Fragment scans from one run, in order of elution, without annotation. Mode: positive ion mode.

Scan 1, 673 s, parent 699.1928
117.0970	42,
175.1420	39,
233.1871	41,
313.2168	45,
331.2288	33,
342.2355	46,
351.2401	54,
380.2668	100,
389.2719	72,
409.2883	83,
409.7880	48,
438.3138	68,
438.8141	39,
447.3167	68,
467.3338	71,
467.8355	55,
496.3542	98,
505.3599	50,
525.3816	46,
554.3972	66,
621.4491	46,
679.4968	35

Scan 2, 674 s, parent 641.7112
133.0925	9,
163.0095	14,
175.0714	9,
299.2020	8,
301.2085	9,
319.1893	9,
364.2331	8,
380.7576	8,
397.2643	9,
437.8048	8,
461.3547	9,
481.8344	8,
503.3743	8,
534.8939	8,
571.4089	8,
583.9227	9,
584.4080	8,
598.4171	8,
612.6837	9,
614.4861	9,
637.7006	8,
641.7109	100

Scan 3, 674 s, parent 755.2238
313.2154	2,
361.2360	2,
366.2448	2,
371.2687	1,
395.2696	2,
395.7692	2,
424.2889	3,
438.8089	2,
447.3164	2,
453.3223	2,
453.8181	2,
467.8348	2,
511.3596	3,
706.1875	9,
706.5200	18,
706.5929	2,
706.8531	14,
707.1909	7,
707.5170	4,
707.8530	2,
731.5420	2,
755.2220	100

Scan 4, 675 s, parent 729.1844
402.2850	4,
438.3015	4,
687.1747	4,
705.5137	5,
705.8320	4,
705.9561	4,
706.1846	92,
706.5225	100,
706.8583	78,
707.0199	5,
707.1917	43,
707.2787	5,
707.5250	15,
707.8635	6,
708.1994	4,
711.0038	4,
711.2692	5,
711.7592	6,
718.5076	4,
725.5311	7,
726.1929	10,
726.5359	4

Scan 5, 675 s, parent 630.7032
89.0654	11,
99.0826	10,
158.9750	18,
221.0154	10,
342.9057	12,
366.7418	12,
381.2654	12,
425.3136	10,
435.9655	10,
445.2964	11,
461.3081	12,
467.3225	10,
468.3416	13,
497.3624	11,
504.8745	10,
533.3558	15,
541.4554	10,
577.9070	16,
604.4158	10,
627.9336	12,
628.7842	20,
630.7059	100

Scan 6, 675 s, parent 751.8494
313.2134	7,
409.2847	8,
419.2828	7,
424.2932	13,
438.3189	7,
453.3149	11,
467.8361	6,
477.3284	6,
482.3379	13,
505.3640	10,
511.3578	12,
569.4041	10,
656.4587	6,
679.4951	9,
706.1887	82,
706.5205	100,
706.8552	86,
707.1879	62,
707.5203	14,
707.8524	8,
737.5453	8,
748.0408	6

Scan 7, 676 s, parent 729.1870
158.9734	3,
438.3132	4,
547.3859	3,
686.8409	4,
687.8440	3,
705.6199	5,
706.1874	95,
706.2746	6,
706.5219	100,
706.8572	84,
707.1909	25,
707.5307	15,
707.8572	4,
708.0264	4,
708.1373	4,
708.1985	4,
711.5191	3,
725.2058	3,
725.5328	6,
725.8781	8,
726.2039	5,
726.5324	6

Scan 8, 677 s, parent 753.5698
157.1288	6,
351.2432	7,
389.2789	6,
395.2766	8,
409.2959	5,
419.2877	7,
438.3098	7,
453.3134	12,
467.3344	10,
477.3325	6,
482.8387	8,
496.3560	9,
540.3882	7,
554.3986	5,
563.4041	5,
679.4955	6,
706.1882	79,
706.5210	100,
706.8555	63,
707.1895	34,
707.5245	12,
709.5071	6

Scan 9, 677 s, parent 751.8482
117.0982	8,
380.2635	9,
381.2664	7,
395.2704	9,
409.2896	13,
419.2824	8,
424.2999	11,
438.3070	15,
439.3105	8,
447.3258	8,
453.8152	8,
467.3357	11,
482.3394	11,
496.3542	14,
511.3607	8,
679.4957	9,
706.1859	97,
706.5209	85,
706.8555	100,
707.1904	62,
707.5237	10,
737.5357	12

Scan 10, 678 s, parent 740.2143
108.0967	3,
117.0954	4,
233.1874	3,
373.2527	4,
389.2743	8,
402.2797	5,
409.2810	3,
431.6593	3,
447.3145	3,
460.8277	3,
489.8482	5,
496.8515	4,
518.3661	3,
621.4578	3,
699.9918	5,
720.8582	9,
721.1956	9,
721.5366	5,
736.1953	5,
737.0273	3,
737.5324	5,
740.2125	100

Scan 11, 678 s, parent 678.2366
90.9837	11,
158.9822	13,
165.1062	13,
374.2557	13,
382.2468	11,
383.2564	11,
395.2789	11,
396.2549	11,
417.2918	21,
428.1679	11,
431.3041	11,
449.3020	13,
489.3376	18,
498.9954	11,
599.4375	18,
609.4229	13,
641.9518	12,
657.4511	14,
673.3017	14,
673.3378	13,
675.4739	15,
678.2336	100

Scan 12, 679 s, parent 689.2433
108.0915	20,
175.1436	12,
185.1261	12,
389.2740	12,
417.7720	17,
426.3680	12,
453.2226	15,
489.3502	13,
497.3466	12,
512.3665	12,
542.3718	16,
584.4085	14,
614.4245	14,
619.9471	12,
621.4503	16,
669.4641	12,
686.4953	14,
686.8452	51,
687.1740	62,
687.2258	14,
687.5088	46,
689.2445	100

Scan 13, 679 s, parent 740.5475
117.0962	2,
380.2609	2,
402.7851	2,
409.2909	2,
409.7919	2,
431.3014	2,
438.3100	2,
439.3162	2,
447.3096	2,
467.8478	2,
490.3522	2,
491.3513	2,
518.8746	1,
554.4011	1,
563.4175	2,
607.4421	1,
720.8635	5,
721.1934	4,
721.8845	1,
723.5198	2,
737.0189	2,
740.5485	100

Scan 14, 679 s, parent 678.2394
90.9839	9,
402.2978	9,
415.9572	8,
424.7858	10,
425.2912	12,
449.9704	9,
453.3194	12,
453.8181	12,
469.3326	8,
482.3510	11,
483.8453	9,
505.3447	9,
511.3862	10,
520.3635	11,
543.7303	8,
548.3712	8,
598.4349	9,
599.4128	13,
620.4307	10,
675.7297	10,
676.4948	11,
678.2410	100

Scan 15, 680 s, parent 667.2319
101.1056	7,
117.0963	11,
144.0834	7,
175.0430	7,
255.0737	7,
343.2390	9,
381.7525	9,
396.2557	10,
409.3584	7,
411.2967	7,
461.3091	9,
468.3212	7,
475.8456	8,
496.8600	7,
525.3685	9,
549.5730	7,
606.9319	8,
620.9409	7,
631.2277	10,
652.9539	7,
664.2330	11,
667.2357	100

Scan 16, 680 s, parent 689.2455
117.0981	15,
145.0802	12,
313.2287	14,
387.9026	12,
388.2238	11,
403.2713	17,
467.3364	14,
491.3492	15,
505.3550	12,
505.3996	12,
525.3741	13,
563.4163	12,
576.5020	11,
603.4497	20,
613.9509	12,
621.4434	13,
643.4620	12,
673.2641	12,
686.8348	50,
687.1703	100,
687.5095	87,
689.2451	99

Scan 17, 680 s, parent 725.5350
117.0981	4,
186.1340	5,
409.2827	5,
467.3360	5,
467.8300	9,
496.3547	4,
496.8464	5,
678.2328	5,
679.5045	5,
706.1890	47,
706.3789	4,
706.5233	36,
706.8596	14,
707.1937	7,
707.5267	6,
721.5312	5,
721.8655	13,
722.1998	7,
722.2675	7,
722.5359	7,
723.2115	4,
725.5366	100

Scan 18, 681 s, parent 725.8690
233.1835	6,
342.2382	4,
371.2610	4,
380.2680	8,
409.2856	4,
438.3092	6,
447.3202	4,
467.3305	6,
505.3619	4,
554.3925	4,
604.4310	4,
679.4966	5,
688.9964	5,
689.2498	4,
706.1879	36,
706.2967	4,
706.5200	48,
706.8553	21,
707.1915	7,
722.2106	4,
722.7677	4,
725.8702	100

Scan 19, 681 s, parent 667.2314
158.9714	10,
209.1423	7,
226.9626	7,
230.1677	7,
233.1895	10,
263.2097	7,
294.9529	10,
307.1954	6,
338.8978	6,
380.2600	6,
387.2799	6,
401.2971	6,
417.2850	6,
424.3020	9,
447.3169	6,
475.3204	7,
494.3482	8,
519.8596	8,
526.3747	12,
612.9565	7,
664.9656	8,
667.2327	100

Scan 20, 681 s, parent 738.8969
117.0990	65,
175.1418	90,
179.1249	58,
373.2540	64,
375.2504	61,
389.2755	61,
402.2827	73,
431.3014	73,
438.3131	66,
438.8155	85,
460.3237	54,
467.3377	68,
489.3513	84,
489.8472	68,
563.4044	57,
621.4507	94,
665.4803	59,
679.4997	65,
723.5433	65,
736.7809	54,
737.0361	82,
737.2781	100

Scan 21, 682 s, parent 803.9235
177.1216	5,
226.9622	3,
322.2005	3,
373.7539	4,
429.3168	4,
447.3171	4,
468.3313	3,
482.3389	4,
563.5060	3,
621.4583	3,
706.1824	5,
706.5252	4,
707.1815	4,
740.5645	4,
740.8665	5,
754.7592	3,
754.8845	16,
755.2262	15,
755.5604	15,
755.8885	12,
799.1838	3,
803.9232	100

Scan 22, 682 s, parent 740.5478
117.0972	1,
344.2427	1,
380.7654	2,
402.2788	2,
409.2858	2,
431.3078	1,
433.3034	2,
438.3094	2,
438.8199	2,
460.3293	1,
489.3441	3,
496.3564	1,
519.3696	2,
547.3906	2,
563.4141	1,
607.4387	2,
663.4908	1,
679.4986	2,
723.5161	2,
737.0275	2,
738.5565	2,
740.5476	100

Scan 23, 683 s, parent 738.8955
175.1422	58,
344.2340	78,
375.2565	56,
402.2832	86,
409.2878	83,
433.2974	85,
438.3124	54,
438.8112	75,
460.3255	69,
467.3319	56,
489.3491	87,
496.3503	53,
518.8704	54,
525.3763	66,
549.3853	56,
679.4968	53,
723.5225	81,
735.8714	66,
736.5192	92,
736.7736	100,
737.0299	68,
737.2882	62

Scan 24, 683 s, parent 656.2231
144.0952	10,
315.2054	10,
343.7240	9,
344.8823	9,
359.7404	9,
372.2451	9,
388.2548	11,
409.3030	10,
438.3021	14,
439.3008	11,
462.3212	9,
479.3341	9,
481.3512	9,
489.3354	9,
541.3682	9,
548.8995	9,
554.3881	9,
561.4081	10,
584.4071	9,
591.6404	9,
599.9333	9,
656.2233	100

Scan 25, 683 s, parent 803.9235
177.1190	5,
233.1877	5,
380.2611	4,
395.8083	4,
409.2937	5,
430.2917	4,
467.3469	6,
496.3540	6,
526.3755	4,
584.9126	4,
740.5610	5,
740.8873	4,
754.7485	5,
754.8854	5,
755.2255	17,
755.5618	14,
755.8964	12,
756.2169	10,
759.1844	5,
795.5711	6,
801.2513	4,
803.9224	100

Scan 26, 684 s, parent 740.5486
117.0990	1,
157.1156	1,
322.2180	1,
380.2619	1,
389.2744	1,
409.2914	2,
431.3010	1,
438.3154	2,
447.3176	2,
460.3304	2,
460.8285	3,
467.3342	2,
491.3465	1,
496.3547	1,
496.8608	1,
518.3672	1,
547.3946	2,
607.4382	2,
723.5224	1,
737.0291	1,
737.5466	2,
740.5493	100

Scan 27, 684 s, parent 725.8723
157.1099	2,
175.1445	2,
342.2420	2,
371.2633	1,
380.2626	1,
389.2756	2,
409.2897	2,
438.3110	3,
447.3174	2,
467.3353	2,
468.3454	2,
496.3604	2,
497.3559	1,
503.3459	1,
525.3824	3,
563.4035	2,
679.4984	2,
706.1931	3,
706.5222	4,
706.8553	3,
707.1922	2,
725.8704	100

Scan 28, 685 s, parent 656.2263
172.1149	9,
255.0711	10,
350.2310	14,
357.7416	9,
425.2863	9,
446.8095	9,
469.3289	14,
475.3295	12,
482.3457	14,
496.3524	10,
497.3282	9,
511.3811	13,
511.8642	15,
532.3640	14,
533.3966	9,
534.3796	9,
547.3900	14,
598.4405	10,
605.9244	9,
642.1540	10,
652.9769	14,
656.2239	100

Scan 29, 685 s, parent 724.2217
117.0983	48,
186.1340	39,
380.2702	41,
389.2716	38,
409.2874	71,
409.8003	41,
438.3119	58,
438.8153	70,
447.3195	63,
467.3391	55,
467.8377	29,
496.3578	58,
505.3687	29,
525.3846	56,
563.4072	33,
621.4509	48,
622.4512	30,
679.4988	50,
720.8633	47,
721.1995	100,
721.5340	66,
721.8702	33

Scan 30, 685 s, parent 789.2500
103.0823	4,
388.2683	4,
409.2944	5,
438.3111	8,
446.3171	5,
505.8639	4,
512.1926	4,
554.9013	4,
591.4186	5,
607.4470	4,
650.9649	5,
683.5513	4,
725.8720	6,
740.2164	15,
740.5457	38,
740.8801	28,
741.2155	13,
741.5618	10,
746.2354	4,
754.5470	4,
787.5799	7,
789.2490	100

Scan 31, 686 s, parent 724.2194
186.1350	51,
331.2305	42,
371.2599	47,
380.2712	51,
380.7660	45,
389.2749	62,
409.2887	84,
409.7875	43,
438.3133	100,
438.8212	42,
447.3186	63,
467.3323	80,
467.8369	44,
496.3552	60,
496.8600	47,
505.3690	71,
525.3800	58,
525.8854	43,
554.4019	42,
621.4557	53,
721.1995	76,
721.5298	45

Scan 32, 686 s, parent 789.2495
149.1432	3,
347.2220	3,
438.3022	5,
446.2998	3,
467.3327	3,
475.3316	3,
496.3647	3,
521.3668	3,
525.3766	4,
563.3956	3,
620.9400	4,
641.9677	3,
679.5305	3,
725.5406	3,
725.8732	3,
737.5477	3,
740.2133	7,
740.5455	25,
740.8812	17,
741.2203	19,
741.5544	5,
789.2494	100

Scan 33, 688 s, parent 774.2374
99.0859	7,
366.2468	7,
431.2933	6,
453.8266	6,
467.3296	9,
496.3529	7,
540.3774	7,
554.4058	6,
706.1910	6,
725.5414	39,
725.6133	6,
725.8699	67,
726.2095	40,
726.5397	40,
726.8698	8,
727.2121	9,
737.5460	10,
754.8828	6,
755.2245	11,
755.5677	6,
767.5585	9,
774.2374	100

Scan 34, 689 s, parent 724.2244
117.0994	34,
186.1353	39,
351.2474	47,
380.2667	87,
380.7696	36,
389.2732	56,
409.2946	95,
409.7925	42,
438.3153	100,
438.8156	48,
447.3191	74,
467.3383	75,
467.8360	46,
496.3601	87,
496.8617	44,
505.3674	63,
525.3821	43,
525.8829	42,
554.4052	49,
563.4120	48,
621.4575	65,
679.5040	51

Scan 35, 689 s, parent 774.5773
259.1839	4,
366.2536	5,
409.2883	5,
467.8380	5,
496.3624	5,
525.3970	5,
540.4014	4,
541.5105	4,
547.4017	5,
554.9207	5,
679.5029	5,
725.5420	32,
725.8745	42,
726.2065	43,
726.2878	6,
726.4698	5,
726.5417	29,
726.8765	13,
727.2384	7,
755.2236	5,
771.5696	6,
774.5767	100

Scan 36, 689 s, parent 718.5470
117.0983	36,
215.1565	36,
313.2188	67,
331.2335	35,
351.2447	33,
371.2591	35,
389.2763	45,
390.2807	41,
409.2879	75,
409.7924	95,
438.3131	100,
447.3197	65,
467.3382	89,
467.8344	34,
468.3470	32,
496.3634	70,
496.8637	44,
497.3710	40,
525.3864	45,
525.8815	48,
554.4082	34,
679.4962	40

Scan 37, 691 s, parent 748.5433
432.3699	4,
438.3236	5,
453.3453	4,
458.8435	4,
569.9615	4,
701.6420	4,
706.8624	5,
725.0820	4,
725.5443	82,
725.6498	4,
725.8760	97,
725.9811	4,
726.2075	100,
726.5447	30,
726.8783	17,
726.9845	5,
727.5423	5,
744.0011	4,
744.8731	6,
745.2201	5,
745.5547	4,
746.2153	5

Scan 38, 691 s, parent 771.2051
233.1871	5,
351.2444	6,
380.2723	5,
409.2969	9,
424.2953	5,
431.2983	5,
453.3188	5,
453.8301	6,
467.3390	12,
496.3557	6,
525.3811	5,
540.9024	6,
563.4210	4,
598.4481	5,
725.5417	67,
725.8754	100,
726.2116	75,
726.5488	28,
726.8840	13,
737.5633	5,
740.5727	5,
769.5713	6

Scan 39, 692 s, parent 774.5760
186.1333	4,
361.2458	3,
409.2904	3,
419.2825	2,
424.3007	6,
438.3130	2,
453.3164	2,
482.3458	3,
496.3579	2,
525.3821	2,
569.9150	3,
598.4218	2,
627.4539	2,
679.4974	3,
725.5405	19,
725.8775	26,
726.2060	12,
726.5473	10,
726.8748	7,
737.5446	2,
773.0607	3,
774.5762	100

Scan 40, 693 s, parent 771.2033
186.1341	7,
205.1560	6,
233.1937	9,
395.2776	7,
419.2833	9,
424.3000	10,
424.7899	6,
438.3219	7,
453.3181	10,
467.3391	7,
482.3412	9,
511.3690	6,
525.8807	8,
598.4235	9,
725.5410	100,
725.8755	91,
726.0473	7,
726.2087	78,
726.5446	41,
726.8754	21,
740.5527	8,
769.5631	7

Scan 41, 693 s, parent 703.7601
144.0837	14,
226.9623	21,
315.2260	20,
322.2097	13,
336.2264	17,
381.7507	14,
425.9536	15,
461.3116	14,
475.3279	18,
519.3805	15,
538.4107	14,
554.4103	17,
590.7015	17,
614.4667	14,
625.4124	14,
645.7234	13,
662.9626	15,
667.4748	15,
700.2894	15,
701.0826	28,
701.5162	15,
703.7624	100

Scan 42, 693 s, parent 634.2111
159.9808	16,
175.1413	16,
226.9651	20,
233.1285	16,
351.2490	15,
377.9265	17,
409.2954	16,
417.7902	15,
431.2785	15,
438.3142	15,
439.2960	15,
446.3232	17,
467.3308	16,
488.0113	15,
496.3603	16,
579.4301	15,
605.4423	17,
612.4704	18,
617.4319	15,
630.7060	18,
631.4760	22,
634.2147	100

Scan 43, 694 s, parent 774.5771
157.1141	2,
313.2200	3,
380.7777	2,
389.2761	3,
395.2808	2,
431.7993	2,
438.3193	4,
482.3433	3,
496.8629	2,
540.3920	4,
563.4171	3,
569.4174	3,
725.5380	17,
725.8755	23,
726.2089	17,
726.5457	8,
726.8784	9,
727.2171	2,
738.5432	2,
751.2079	2,
773.0613	3,
774.5787	100

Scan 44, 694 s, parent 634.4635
115.0858	18,
210.0275	20,
299.1430	19,
329.2609	25,
366.7602	19,
388.2693	19,
388.3242	19,
406.2737	21,
409.3128	19,
446.8324	22,
467.3222	20,
467.8405	28,
490.3502	32,
516.8717	20,
547.4048	19,
548.3888	24,
548.8777	25,
561.4357	19,
569.4248	25,
619.7070	25,
631.4766	20,
634.4650	100

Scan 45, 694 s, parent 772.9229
117.0982	8,
366.2589	7,
389.2711	7,
395.2766	7,
409.2851	11,
424.2980	8,
438.3192	7,
453.3207	13,
482.3497	10,
511.3699	6,
540.3917	7,
554.4056	9,
598.4244	9,
634.9685	7,
670.4901	7,
725.5399	60,
725.8763	100,
726.2132	74,
726.5435	34,
726.8788	16,
769.8976	7,
770.5685	7

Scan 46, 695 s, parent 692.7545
216.9786	22,
217.0870	14,
327.2571	14,
336.7190	14,
337.7339	14,
344.8959	16,
377.2328	15,
383.2597	13,
418.2865	14,
423.9654	13,
432.2993	24,
447.2910	17,
515.0699	14,
532.3669	14,
558.0633	13,
592.9167	14,
614.4279	13,
653.4542	18,
655.9827	15,
678.2325	13,
690.7361	14,
692.7549	100

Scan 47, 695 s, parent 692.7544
108.0916	15,
144.0822	18,
245.8153	15,
306.8847	19,
343.2296	28,
346.7375	16,
416.2810	14,
429.3001	14,
435.2978	17,
489.8368	16,
504.3706	15,
542.0764	14,
620.9409	14,
625.4075	14,
653.8028	14,
656.7239	14,
668.5659	14,
678.2285	17,
688.9775	15,
689.7501	23,
690.4794	16,
692.7524	100

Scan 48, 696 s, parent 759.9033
115.0902	3,
117.0949	3,
129.0880	3,
361.2361	3,
373.7620	2,
448.3251	3,
467.3452	5,
489.3343	4,
496.3595	3,
496.8531	3,
505.3678	3,
583.9268	4,
665.4784	2,
679.5100	3,
690.9462	2,
706.7335	3,
738.5673	5,
740.2169	4,
740.5517	5,
740.8742	4,
756.5444	3,
759.9047	100

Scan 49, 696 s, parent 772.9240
201.1434	9,
215.1584	8,
273.2072	8,
395.2883	8,
419.2934	8,
424.3003	8,
447.3170	10,
467.3384	9,
467.8354	9,
482.3502	13,
511.3704	9,
554.4062	9,
612.4509	8,
679.5075	10,
725.5396	100,
725.6608	11,
725.8777	89,
726.2086	70,
726.5420	34,
726.8799	15,
727.2109	9,
729.0526	8

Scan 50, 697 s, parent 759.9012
117.0979	3,
219.1698	2,
367.0720	2,
380.2675	3,
380.7821	2,
409.2866	3,
438.8167	3,
487.3614	2,
489.3513	5,
496.3643	3,
518.3797	2,
523.7548	2,
577.4109	3,
665.4951	3,
715.2925	2,
729.0171	2,
740.0354	2,
740.2248	2,
740.5570	6,
740.8966	4,
741.2347	3,
759.9001	100

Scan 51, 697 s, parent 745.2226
108.0912	6,
379.7683	5,
390.2693	5,
409.2845	10,
438.8215	5,
439.3138	5,
496.3540	11,
496.8605	7,
505.3588	6,
554.4058	7,
704.0158	6,
724.7934	8,
725.5394	80,
725.7769	7,
725.8731	46,
726.2140	37,
726.5355	12,
727.8581	5,
741.5553	12,
742.2238	6,
743.2188	5,
745.2227	100

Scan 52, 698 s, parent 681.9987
133.0959	15,
230.1627	6,
367.9219	6,
402.2880	6,
403.7700	6,
410.2862	10,
417.2944	11,
431.3136	8,
439.8002	9,
447.3199	8,
450.9686	6,
504.0120	6,
504.3746	7,
504.8470	6,
541.8851	7,
555.3923	7,
585.9036	7,
606.9399	6,
645.7406	7,
666.1758	6,
678.5053	7,
681.9954	100

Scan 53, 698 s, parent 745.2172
117.0955	4,
186.1304	4,
380.2732	4,
389.2746	4,
409.2880	5,
409.7926	5,
438.3152	5,
438.8192	4,
467.8365	7,
496.8611	5,
505.3660	4,
554.3961	4,
563.4045	7,
679.4941	4,
704.0123	4,
725.5375	30,
725.6721	6,
725.8731	37,
726.2023	30,
726.8799	5,
741.5519	9,
745.2202	100

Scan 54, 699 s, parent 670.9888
90.9839	31,
108.0971	19,
115.0872	17,
146.9541	18,
172.1227	22,
209.8073	17,
216.1406	18,
359.2357	21,
391.2578	17,
392.2602	18,
396.2638	22,
431.9536	17,
511.3549	19,
538.0344	18,
546.3761	17,
642.4640	17,
666.7885	17,
667.4420	34,
667.4786	20,
667.7354	31,
668.2318	26,
670.9873	100

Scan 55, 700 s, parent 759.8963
175.1397	1,
380.2742	2,
389.2748	2,
402.2787	1,
402.7874	2,
409.2882	3,
431.3027	2,
433.2991	1,
447.3168	2,
460.3283	1,
467.3374	3,
488.3346	1,
489.3478	2,
496.3582	2,
509.8819	2,
518.8710	2,
519.3690	1,
547.3914	1,
563.4075	2,
679.4949	1,
680.4861	2,
759.8956	100

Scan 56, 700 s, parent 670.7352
195.1366	8,
230.1649	8,
410.2827	8,
439.3226	8,
493.3546	9,
511.3734	8,
540.8691	8,
548.8833	9,
562.4005	9,
598.4250	9,
612.4492	9,
622.9734	8,
623.4504	10,
635.4603	9,
649.9499	10,
656.2170	8,
667.2216	12,
667.4395	9,
667.4982	9,
667.7339	12,
668.4473	16,
670.7355	100

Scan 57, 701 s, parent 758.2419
186.1297	54,
351.2526	52,
380.2619	77,
409.2912	54,
431.8081	43,
433.3038	52,
438.3098	57,
447.3203	63,
460.3285	52,
460.8282	47,
467.3278	52,
467.8316	42,
485.3376	37,
489.3476	100,
491.3501	42,
518.3749	91,
554.4050	78,
612.4414	39,
621.4622	43,
723.5416	40,
755.2179	41,
756.5214	39

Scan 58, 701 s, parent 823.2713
249.2036	7,
333.2165	8,
389.2938	7,
453.3165	8,
468.3296	7,
585.4048	9,
612.9364	10,
614.4434	7,
714.7570	8,
744.5269	7,
744.8938	7,
745.2256	7,
759.5470	9,
759.9026	12,
774.2466	8,
774.5807	10,
774.9116	19,
775.2567	19,
775.5564	15,
817.5839	8,
821.2100	7,
823.2742	100

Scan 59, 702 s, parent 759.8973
335.7330	1,
373.2632	3,
375.2543	2,
389.2649	2,
402.2807	3,
402.7849	1,
409.2867	2,
431.3066	1,
433.3044	1,
438.3122	1,
460.3286	2,
467.3289	2,
489.3549	2,
518.8770	2,
547.3967	2,
549.3895	1,
605.9368	1,
682.0034	1,
737.5441	2,
754.0621	1,
754.1877	1,
759.8978	100

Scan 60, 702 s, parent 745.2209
99.0870	2,
117.0981	2,
313.2202	2,
380.2698	4,
389.2784	2,
409.2880	5,
409.7887	4,
438.3113	3,
438.8116	2,
447.3178	4,
466.3306	2,
467.3353	4,
467.8325	2,
496.3573	3,
496.8632	2,
621.4602	2,
679.4963	2,
725.5380	3,
725.8708	8,
726.2089	4,
738.5391	2,
745.2205	100

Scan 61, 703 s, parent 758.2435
157.1115	56,
157.1324	38,
344.2372	36,
375.2550	36,
402.2842	34,
431.8043	36,
433.2976	39,
438.3158	64,
460.3290	38,
467.3327	95,
467.8324	37,
489.3440	100,
496.8606	60,
505.3582	44,
518.3678	39,
525.3804	44,
547.3973	41,
563.4128	39,
703.7510	36,
723.5256	35,
741.5382	35,
754.8984	47

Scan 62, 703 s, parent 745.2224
186.1330	3,
244.1781	2,
313.2151	3,
351.2455	3,
380.2654	2,
389.2708	2,
409.7910	3,
438.3137	3,
438.8095	2,
447.3200	3,
467.3362	3,
467.8339	2,
496.3558	3,
505.3601	2,
525.3798	3,
679.5057	2,
725.5348	3,
725.8723	3,
726.2067	2,
729.2692	2,
737.5439	2,
745.2222	100

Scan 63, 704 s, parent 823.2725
158.1039	7,
184.8998	7,
219.1439	7,
248.1854	7,
255.0758	7,
324.2104	8,
359.2365	7,
439.3005	10,
496.3573	7,
526.8839	8,
642.4625	14,
670.4909	7,
745.5618	9,
746.2009	8,
759.2145	13,
759.5580	15,
773.7724	7,
774.5867	11,
775.3105	7,
793.8310	8,
797.9308	9,
823.2722	100

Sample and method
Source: Mus musculus
Mass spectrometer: maXis
Method: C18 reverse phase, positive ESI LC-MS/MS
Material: feces
Treatment: drinking water only (control)
Time: day after treatment: d14
Treatment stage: Post-treatment
Keywords: Metabolomics
